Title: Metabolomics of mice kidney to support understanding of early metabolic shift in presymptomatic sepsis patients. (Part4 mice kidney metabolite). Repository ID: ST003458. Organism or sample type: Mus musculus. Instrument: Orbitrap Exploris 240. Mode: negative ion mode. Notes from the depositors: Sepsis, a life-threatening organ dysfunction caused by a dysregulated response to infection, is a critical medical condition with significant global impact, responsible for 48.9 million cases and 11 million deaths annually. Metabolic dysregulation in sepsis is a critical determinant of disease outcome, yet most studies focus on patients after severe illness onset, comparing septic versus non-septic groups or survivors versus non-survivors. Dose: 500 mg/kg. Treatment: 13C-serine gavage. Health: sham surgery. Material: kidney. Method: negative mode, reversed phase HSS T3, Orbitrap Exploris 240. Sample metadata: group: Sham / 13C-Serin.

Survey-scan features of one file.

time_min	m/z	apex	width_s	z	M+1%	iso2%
8.45	121.905	9.2e4	49	-	-	-
8.45	173.909	5.3e4	22	-	-	-
8.46	524.849	9.9e4	68	-	-	-
8.46	299.234	9.3e4	3	-	-	-
8.46	328.828	9.2e4	66	-	-	-
8.46	792.690	9.1e4	66	-	-	-
8.46	533.774	7.6e4	64	-	-	-
8.46	312.851	7.0e4	51	-	-	-
8.46	556.764	5.5e4	27	-	-	-
8.46	398.887	5.1e4	65	-	-	-
8.46	141.936	4.0e4	19	-	-	-
8.48	349.836	1.3e5	56	-	-	-
8.48	223.901	1.1e5	9	-	-	-
8.48	670.779	5.9e4	59	-	-	-
8.48	622.761	4.5e4	22	-	-	-
8.49	333.135	2.0e5	3	-	-	-
8.49	350.125	1.5e5	3	-	-	-
8.49	401.123	1.4e5	3	-	-	-
8.49	387.286	1.1e5	3	-	-	-
8.49	235.858	7.4e4	45	-	-	-
8.49	295.882	4.8e4	20	-	-	-
8.50	183.848	1.4e5	56	-	-	-
8.50	297.827	5.4e4	61	-	-	-
8.50	508.874	5.1e4	48	-	-	-
8.50	497.849	4.1e4	28	-	-	-
8.52	205.840	3.2e5	56	-	-	-
8.52	326.830	2.3e5	81	-	-	-
8.52	517.968	8.1e4	3	-	-	-
8.52	191.932	5.0e4	6	-	-	-
8.52	224.909	4.1e4	15	-	-	-
8.54	184.856	7.3e4	22	-	-	-
8.54	143.932	4.8e4	57	-	-	-
8.55	443.083	6.6e4	3	-	-	-
8.55	275.906	6.3e4	57	-	-	-
8.55	382.130	5.6e4	8	-	-	-
8.55	269.877	5.4e4	47	-	-	-
8.56	365.140	1.5e5	5	1	18	-
8.56	511.070	6.9e4	4	-	-	-
8.56	556.816	5.8e4	61	-	-	-
8.56	195.811	4.0e4	6	-	-	-
8.56	256.867	4.0e4	26	-	-	-
8.57	169.925	2.8e5	60	-	-	-
8.57	129.867	1.5e5	58	-	-	-
8.57	150.877	1.4e5	56	-	-	-
8.57	521.774	1.1e5	69	-	-	-
8.57	375.843	7.4e4	41	-	-	-
8.57	453.787	6.7e4	24	-	-	-
8.57	433.128	5.9e4	9	-	-	-
8.57	410.812	5.4e4	6	-	-	-
8.57	511.828	5.0e4	28	-	-	-
8.57	309.153	4.7e4	12	-	-	-
8.57	171.886	4.5e4	50	-	-	-
8.58	456.861	1.4e5	68	-	-	-
8.58	161.850	1.3e5	53	-	-	-
8.58	602.792	8.2e4	55	-	-	-
8.58	486.786	4.2e4	18	-	-	-
8.58	390.873	4.1e4	15	-	-	-
8.59	216.864	9.2e4	44	-	-	-
8.59	190.934	5.9e4	57	-	-	-
8.59	534.781	5.5e4	77	-	-	-
8.59	205.883	4.8e4	51	-	-	-
8.59	199.887	4.2e4	7	-	-	-
8.59	294.869	4.1e4	65	-	-	-
8.60	289.934	3.3e5	21	-	-	-
8.60	248.904	3.2e5	59	-	-	-
8.60	252.916	2.6e5	16	-	-	-
8.60	123.902	2.2e5	62	-	-	-
8.60	200.859	1.7e5	7	-	-	-
8.60	219.863	1.5e5	53	-	-	-
8.60	123.878	1.2e5	55	-	-	-
8.60	114.918	1.2e5	54	-	-	-
8.60	242.887	1.1e5	25	-	-	-
8.60	102.934	9.3e4	85	-	-	-
8.60	176.909	6.8e4	30	-	-	-
8.60	207.931	6.1e4	16	-	-	-
8.60	103.920	5.8e4	24	-	-	-
8.60	259.872	5.7e4	16	-	-	-
8.60	436.132	5.5e4	25	-	-	-
8.60	496.790	4.9e4	32	-	-	-
8.60	87.925	4.6e4	55	-	-	-
8.60	673.706	4.5e4	10	-	-	-
8.61	209.834	1.2e5	43	-	-	-
8.61	233.155	6.7e4	4	-	-	-
8.61	523.774	5.8e4	16	-	-	-
8.61	505.801	5.3e4	47	-	-	-
8.61	191.932	4.4e4	7	-	-	-
8.62	163.847	1.5e5	55	-	-	-
8.62	223.951	4.9e4	42	-	-	-
8.62	458.862	4.6e4	59	-	-	-
8.62	342.854	4.5e4	12	-	-	-
8.64	484.789	8.4e4	75	-	-	-
8.64	494.790	8.1e4	71	-	-	-
8.64	281.902	8.1e4	45	-	-	-
8.64	219.845	5.0e4	62	-	-	-
8.65	420.841	2.1e5	44	-	-	-
8.65	133.907	1.7e5	45	-	-	-
8.65	91.912	1.6e5	55	-	-	-
8.65	159.897	1.5e5	56	-	-	-
8.65	223.902	1.4e5	16	-	-	-
8.65	222.950	1.3e5	41	-	-	-
8.65	656.714	1.3e5	6	-	-	-
8.65	293.885	1.2e5	15	-	-	-
8.65	146.931	8.7e4	36	-	-	-
8.65	228.908	8.6e4	40	-	-	-
8.65	209.923	8.1e4	55	-	-	-
8.65	175.962	7.0e4	13	-	-	-
8.65	500.784	7.0e4	7	-	-	-
8.65	525.808	6.8e4	44	-	-	-
8.65	197.924	5.1e4	22	-	-	-
8.65	250.884	4.5e4	13	-	-	-
8.65	131.935	4.2e4	52	-	-	-
8.65	263.866	4.2e4	50	-	-	-
8.65	157.863	4.2e4	29	-	-	-
8.66	240.872	1.3e5	51	-	-	-
8.66	247.902	8.1e4	41	-	-	-
8.66	171.879	4.2e4	57	-	-	-
8.66	604.792	4.2e4	52	-	-	-
8.66	288.936	4.1e4	44	-	-	-
8.67	511.793	5.9e4	30	-	-	-
8.68	186.904	2.0e5	60	-	-	-
8.68	228.846	1.8e5	51	-	-	-
8.68	174.926	6.4e4	58	-	-	-
8.68	222.841	4.6e4	10	-	-	-
8.68	573.789	4.2e4	28	-	-	-
8.68	229.862	4.2e4	38	-	-	-
8.68	199.900	4.1e4	63	-	-	-
8.69	313.239	2.7e5	3	1	16	-
8.69	310.931	1.2e5	69	-	-	-
8.69	458.161	7.9e4	3	-	-	-
8.69	448.132	7.1e4	3	-	-	-
8.69	294.953	5.8e4	70	-	-	-
8.70	310.857	5.9e4	66	-	-	-
8.70	660.824	4.6e4	62	-	-	-
8.71	238.875	3.3e5	57	-	-	-
8.71	122.894	1.1e5	44	-	-	-
8.71	180.906	9.6e4	55	-	-	-
8.71	302.912	5.5e4	18	-	-	-
8.71	212.921	5.3e4	12	-	-	-
8.71	162.893	4.5e4	44	-	-	-
8.72	213.873	8.3e4	54	-	-	-
8.72	440.887	6.4e4	56	-	-	-
8.72	514.893	6.1e4	64	-	-	-
8.72	143.914	5.3e4	64	-	-	-
8.72	586.818	5.2e4	43	-	-	-
8.72	657.749	4.4e4	51	-	-	-
8.72	285.853	4.3e4	42	-	-	-
8.72	182.902	4.0e4	40	-	-	-
8.73	203.886	2.5e5	57	-	-	-
8.73	230.843	1.3e5	51	-	-	-
8.73	534.804	1.2e5	60	-	-	-
8.73	207.976	5.4e4	40	-	-	-
8.73	324.881	5.0e4	62	-	-	-
8.73	330.899	4.5e4	13	-	-	-
8.75	279.905	2.5e5	42	-	-	-
8.75	143.935	2.5e5	41	-	-	-
8.75	238.937	2.4e5	14	-	-	-
8.75	158.908	2.2e5	54	-	-	-
8.75	303.913	1.9e5	47	-	-	-
8.75	106.944	1.0e5	4	-	-	-
8.75	338.874	9.7e4	14	-	-	-
8.75	488.828	9.7e4	45	-	-	-
8.75	88.933	9.5e4	13	-	-	-
8.75	132.923	8.6e4	12	-	-	-
8.75	283.856	7.8e4	34	-	-	-
8.75	439.888	7.1e4	57	-	-	-
8.75	498.785	6.8e4	23	-	-	-
8.75	515.823	6.4e4	18	-	-	-
8.75	89.941	4.1e4	14	-	-	-
8.75	524.775	4.0e4	9	-	-	-
8.76	215.934	4.0e4	11	-	-	-
8.78	388.155	1.3e5	3	-	-	-
8.78	544.204	7.3e4	5	-	-	-
8.78	276.874	5.0e4	61	-	-	-
8.79	693.211	2.6e5	5	1	35	-
8.79	624.215	2.1e5	6	-	-	-
8.79	559.176	2.0e5	6	-	-	-
8.79	553.211	1.4e5	5	-	-	-
8.79	549.201	1.3e5	5	-	-	-
8.79	255.929	1.2e5	8	-	-	-
8.79	761.198	1.2e5	5	-	-	-
8.79	561.175	7.4e4	6	-	-	-
8.79	248.922	5.9e4	7	-	-	-
8.79	726.151	5.8e4	5	-	-	-
8.80	456.305	3.2e5	4	-	-	-
8.80	421.226	3.2e5	5	1	27	-
8.80	913.586	3.1e5	4	1	60	-
8.80	523.289	2.6e5	3	-	-	-
8.80	494.228	2.4e5	4	1	39	-
8.80	134.865	2.2e5	8	-	-	-
8.80	530.205	2.2e5	3	-	-	-
8.80	609.251	2.1e5	5	-	-	-
8.80	598.239	2.1e5	3	1	35	-
8.80	725.148	2.0e5	5	3	89	-
8.80	527.275	1.8e5	5	-	-	-
8.80	203.087	1.7e5	4	-	-	-
8.80	703.166	1.7e5	5	1	40	37
8.80	715.201	1.5e5	5	-	-	-
8.80	574.145	1.2e5	4	-	-	-
8.80	936.516	1.1e5	3	-	-	-
8.80	677.238	1.1e5	5	-	-	-
8.80	300.920	1.1e5	7	-	-	-
8.80	136.863	1.1e5	6	-	-	-
8.80	376.891	1.1e5	7	-	-	-
8.80	629.219	9.7e4	4	-	-	-
8.80	203.074	9.5e4	5	-	-	-
8.80	146.966	9.1e4	9	-	-	-
8.80	557.197	8.7e4	3	-	-	-
8.80	633.226	7.3e4	5	-	-	-
8.80	616.271	7.3e4	5	-	-	-
8.80	615.194	7.2e4	4	-	-	-
8.80	649.132	5.5e4	5	-	-	-
8.80	524.208	5.4e4	4	-	-	-
8.80	141.936	5.0e4	39	-	-	-
8.80	349.867	4.9e4	20	-	-	-
8.80	388.890	4.1e4	14	-	-	-
8.81	737.497	2.4e5	3	-	-	-
8.81	496.284	2.4e5	4	-	-	-
8.81	565.239	2.0e5	5	1	37	-
8.81	822.612	1.9e5	3	-	-	-
8.81	91.626	1.9e5	3	-	-	-
8.81	620.222	1.8e5	4	1	52	-
8.81	110.976	1.7e5	4	-	-	-
8.81	501.202	1.7e5	4	-	-	-
8.81	403.953	1.6e5	6	1	32	-
8.81	469.264	1.6e5	4	1	31	-
8.81	709.465	1.6e5	3	-	-	-
8.81	560.182	1.4e5	5	-	-	-
8.81	157.931	1.2e5	8	-	-	-
8.81	572.147	1.2e5	4	-	-	-
8.81	569.306	9.8e4	3	-	-	-
8.81	353.200	9.6e4	4	-	-	-
8.81	695.137	9.4e4	5	-	-	-
8.81	396.146	8.5e4	5	-	-	-
8.81	611.155	8.3e4	5	-	-	-
8.81	93.957	8.1e4	3	-	-	-
8.81	935.512	7.6e4	4	-	-	-
8.81	84.991	7.5e4	6	-	-	-
8.81	175.942	7.4e4	7	-	-	-
8.81	874.535	7.3e4	3	-	-	-
8.81	574.224	7.1e4	4	-	-	-
8.81	495.267	7.0e4	4	-	-	-
8.81	532.202	6.6e4	3	-	-	-
8.81	727.150	6.1e4	4	-	-	-
8.81	755.180	6.0e4	6	-	-	-
8.81	683.256	5.8e4	5	-	-	-
8.81	293.179	4.9e4	3	-	-	-
8.81	669.161	4.8e4	3	-	-	-
8.82	132.868	3.2e5	9	-	-	-
8.82	118.993	1.8e5	8	-	-	-
8.82	265.148	1.7e5	4	-	-	-
8.82	455.187	1.6e5	3	-	-	-
8.82	188.942	1.5e5	8	-	-	-
8.82	647.206	1.4e5	5	-	-	-
8.82	313.165	9.5e4	4	-	-	-
8.82	131.944	9.2e4	5	-	-	-
8.82	695.211	8.6e4	5	-	-	-
8.82	687.193	6.9e4	5	-	-	-
8.82	185.947	6.7e4	7	-	-	-
8.82	152.978	5.4e4	7	-	-	-
8.83	615.268	1.9e5	6	-	-	-
8.83	445.149	1.3e5	3	-	-	-
8.83	390.906	1.2e5	7	-	-	-
8.83	793.136	1.2e5	5	-	-	-
8.83	692.204	1.0e5	6	-	-	-
8.83	229.937	8.9e4	8	-	-	-
8.83	614.187	6.0e4	5	-	-	-
8.83	104.929	5.1e4	68	-	-	-
8.84	548.196	3.1e5	6	-	-	-
8.84	569.206	2.2e5	6	1	34	-
8.84	394.152	1.5e5	3	-	-	-
8.85	446.161	1.6e5	3	-	-	-
8.85	436.132	1.1e5	4	-	-	-
8.85	472.108	5.4e4	3	-	-	-
8.85	297.925	4.5e4	8	-	-	-
8.87	223.901	8.5e4	3	-	-	-
8.89	238.937	2.3e5	13	-	-	-
8.89	219.951	1.8e5	7	-	-	-
8.89	132.923	1.3e5	2	-	-	-
8.89	338.874	9.6e4	4	-	-	-
8.89	163.978	8.6e4	6	-	-	-
8.89	175.961	7.4e4	17	-	-	-
8.90	223.901	1.3e5	11	-	-	-
8.90	295.882	4.0e4	12	-	-	-
8.92	237.873	5.7e4	17	-	-	-
8.92	274.859	4.7e4	46	-	-	-
8.93	544.997	1.5e5	3	1	58	36
8.93	530.025	1.0e5	3	-	-	-
8.93	511.963	7.5e4	3	-	-	-
8.93	197.924	5.2e4	22	-	-	-
8.93	519.995	4.6e4	3	-	-	-
8.93	229.862	4.0e4	12	-	-	-
8.93	131.935	4.0e4	10	-	-	-
8.94	379.156	2.8e5	7	1	27	-
8.94	447.144	1.1e5	7	-	-	-
8.94	457.099	9.4e4	7	-	-	-
8.94	201.867	9.0e4	13	-	-	-
8.94	600.008	8.6e4	3	-	-	-
8.94	515.131	6.7e4	7	-	-	-
8.94	513.960	6.2e4	3	-	-	-
8.94	199.851	4.7e4	11	-	-	-
8.94	120.908	4.4e4	18	-	-	-
8.95	209.834	1.2e5	13	-	-	-
8.95	396.146	1.0e5	7	-	-	-
8.95	525.086	9.2e4	5	-	-	-
8.95	593.074	6.3e4	5	-	-	-
8.95	191.932	4.3e4	10	-	-	-
8.96	661.062	5.4e4	5	-	-	-
8.98	324.835	4.3e4	20	-	-	-
8.98	222.901	4.2e4	9	-	-	-
8.99	269.877	4.7e4	24	-	-	-
8.99	178.911	4.5e4	12	-	-	-
9.00	199.900	4.9e4	53	-	-	-
9.00	289.895	4.2e4	61	-	-	-
9.02	256.867	4.4e4	14	-	-	-
9.03	87.925	4.1e4	16	-	-	-
9.04	421.188	6.4e4	3	-	-	-
9.05	408.101	2.3e5	3	-	-	-
9.05	398.072	1.1e5	5	-	-	-
9.05	418.130	1.1e5	3	-	-	-
9.05	400.069	8.3e4	3	-	-	-
9.05	410.098	7.4e4	3	-	-	-
9.05	431.107	6.8e4	3	-	-	-
9.05	421.078	5.3e4	3	-	-	-
9.05	438.178	4.7e4	3	-	-	-
9.05	297.925	4.1e4	45	-	-	-
9.06	200.859	2.7e5	3	-	-	-
9.06	186.934	4.2e4	14	-	-	-
9.07	550.125	8.9e4	4	-	-	-
9.07	367.906	8.4e4	120	-	-	-
9.07	508.086	6.6e4	4	-	-	-
9.07	510.082	5.9e4	4	-	-	-
9.07	434.137	5.9e4	6	-	-	-
9.07	508.134	5.0e4	5	-	-	-
9.07	582.136	4.0e4	3	-	-	-
9.08	495.115	2.6e5	4	1	29	38
9.08	459.138	2.0e5	5	1	33	-
9.08	514.148	1.3e5	5	-	-	-
9.08	482.138	1.2e5	5	-	-	-
9.08	159.916	1.1e5	49	-	-	-
9.08	383.220	6.3e4	3	-	-	-
9.08	476.104	5.6e4	4	-	-	-
9.08	455.187	5.2e4	7	-	-	-
9.08	417.208	4.7e4	3	-	-	-
9.08	463.151	4.2e4	3	-	-	-
9.11	312.836	8.9e4	4	-	-	-
9.11	284.878	5.5e4	18	-	-	-
9.11	176.875	5.4e4	9	-	-	-
9.11	222.841	5.1e4	22	-	-	-
9.11	215.934	4.7e4	20	-	-	-
9.12	142.929	6.4e4	27	-	-	-
9.12	219.845	4.4e4	20	-	-	-
9.13	522.192	7.0e4	4	-	-	-
9.13	89.941	4.1e4	15	-	-	-
9.14	443.332	2.9e5	4	1	36	-
9.14	532.220	1.9e5	3	1	19	-
9.14	542.249	1.3e5	4	-	-	-
9.14	293.179	4.5e4	18	-	-	-
9.14	524.188	4.4e4	3	-	-	-
9.14	346.863	4.2e4	30	-	-	-
9.14	302.874	4.1e4	43	-	-	-
9.15	380.922	5.1e4	29	-	-	-
9.15	305.860	5.0e4	32	-	-	-
9.16	489.214	1.8e5	5	1	30	-
9.16	149.887	1.2e5	26	-	-	-
9.16	506.204	1.1e5	3	-	-	-
9.16	128.878	1.1e5	10	-	-	-
9.16	557.202	9.7e4	3	-	-	-
9.16	567.157	5.7e4	3	-	-	-
9.16	308.864	4.5e4	5	-	-	-
9.17	598.854	4.6e4	46	-	-	-
9.17	295.882	4.0e4	7	-	-	-
9.18	219.951	1.5e5	15	-	-	-
9.18	132.923	1.4e5	5	-	-	-
9.18	416.150	6.7e4	3	-	-	-
9.18	271.228	4.4e4	7	-	-	-
9.19	452.923	4.5e4	24	-	-	-
9.20	406.121	4.8e4	5	-	-	-
9.20	257.919	4.4e4	24	-	-	-
9.23	219.952	1.7e5	20	-	-	-
9.23	338.874	1.5e5	3	-	-	-
9.23	223.902	1.4e5	21	-	-	-
9.23	515.823	9.8e4	3	-	-	-
9.23	175.962	9.4e4	6	-	-	-
9.23	262.858	6.6e4	5	-	-	-
9.23	176.949	5.4e4	8	-	-	-
9.23	474.192	4.8e4	8	-	-	-
9.23	147.935	4.3e4	16	-	-	-
9.23	162.934	4.3e4	10	-	-	-
9.23	342.825	4.0e4	10	-	-	-
9.25	510.132	1.0e5	5	-	-	-
9.25	496.790	4.7e4	34	-	-	-
9.25	330.899	4.4e4	84	-	-	-
9.25	398.887	4.1e4	46	-	-	-
9.26	421.078	1.7e5	3	1	20	30
9.26	709.990	1.3e5	4	-	-	-
9.26	373.204	1.1e5	4	-	-	-
9.26	480.103	9.7e4	4	-	-	-
9.26	699.961	8.4e4	3	-	-	-
9.26	520.161	8.3e4	5	-	-	-
9.26	564.060	5.2e4	3	-	-	-
